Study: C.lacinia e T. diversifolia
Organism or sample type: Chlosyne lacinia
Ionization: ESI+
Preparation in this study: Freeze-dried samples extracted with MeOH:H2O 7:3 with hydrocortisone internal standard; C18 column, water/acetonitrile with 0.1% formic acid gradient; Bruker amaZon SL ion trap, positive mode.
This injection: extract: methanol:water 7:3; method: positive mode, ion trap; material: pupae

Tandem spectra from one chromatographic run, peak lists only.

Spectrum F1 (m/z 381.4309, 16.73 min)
215.195 <1000> 261.189 <881> 243.193 <710> 197.176 <541> 181.171 <514> 169.189 <342> 201.110 <335> 275.178 <300> 173.169 <254> 199.163 <254> 179.120 <164> 225.201 <150> 311.210 <148> 163.134 <138> 193.086 <135> 187.178 <130> 137.159 <111> 161.066 <108> 279.133 <100> 207.211 <91> 257.148 <88> 200.172 <77>

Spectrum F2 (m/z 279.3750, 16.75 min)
219.171 <1000> 149.119 <802> 205.124 <393> 201.144 <193> 243.148 <74> 255.961 <73> 256.992 <51>

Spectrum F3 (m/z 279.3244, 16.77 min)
219.147 <1000> 149.120 <442> 205.078 <279> 201.170 <109> 261.216 <74> 235.273 <33> 257.805 <32> 161.148 <30> 175.211 <22>

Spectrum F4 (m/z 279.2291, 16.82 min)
219.126 <1000> 149.112 <467> 205.179 <264> 201.071 <193> 204.776 <46> 236.836 <36> 260.242 <29> 167.145 <23> 215.273 <22> 135.180 <20>

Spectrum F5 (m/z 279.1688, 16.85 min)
219.112 <1000> 149.151 <822> 205.138 <246> 201.195 <174> 242.269 <127> 217.211 <81> 232.273 <74> 172.179 <50> 174.211 <37> 247.242 <29> 251.023 <26> 158.117 <24> 243.117 <20>

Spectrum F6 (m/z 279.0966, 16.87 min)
219.150 <1000> 149.099 <837> 260.325 <479> 242.294 <356> 205.069 <247> 201.053 <207> 205.215 <87> 191.086 <77> 200.254 <74> 167.066 <41> 122.117 <38> 187.211 <36>

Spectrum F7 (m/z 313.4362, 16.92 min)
277.322 <1000> 295.276 <248> 173.207 <122> 259.310 <114> 241.289 <71> 209.186 <56> 227.240 <44> 145.159 <33> 123.158 <23> 159.202 <21> 191.193 <21>

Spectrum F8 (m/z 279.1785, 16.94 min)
149.104 <1000> 219.169 <962> 201.138 <651> 205.112 <489> 176.211 <154> 134.055 <150> 237.742 <131> 223.224 <116> 242.296 <112> 199.211 <90> 260.108 <90> 200.242 <90> 196.085 <83> 251.085 <77> 192.179 <72> 182.054 <69> 159.180 <67> 261.184 <65> 174.117 <62> 204.148 <54> 206.148 <50> 243.230 <49>

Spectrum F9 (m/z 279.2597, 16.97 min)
149.128 <1000> 219.110 <915> 205.108 <608> 260.211 <148> 242.266 <139> 223.069 <134> 173.148 <105> 201.119 <99> 196.242 <91> 203.933 <90> 198.180 <85> 166.211 <80> 190.242 <73> 135.148 <67> 222.242 <52> 129.117 <52> 200.197 <51> 175.211 <48> 157.117 <46> 207.211 <34> 204.139 <34>

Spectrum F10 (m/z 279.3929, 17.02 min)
219.112 <1000> 149.125 <896> 205.033 <330> 201.132 <183> 205.231 <154> 176.180 <86> 243.179 <73> 263.211 <73> 197.179 <60> 215.159 <32> 167.013 <26>

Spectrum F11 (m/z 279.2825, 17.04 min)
219.121 <1000> 149.146 <521> 205.053 <312> 260.184 <69> 201.099 <67> 147.148 <53> 135.179 <22>

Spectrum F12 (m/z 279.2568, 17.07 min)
219.132 <1000> 149.124 <621> 205.098 <157> 201.095 <109> 225.180 <50> 256.117 <46> 261.247 <43> 222.992 <37> 135.178 <28> 217.149 <26> 243.148 <22>
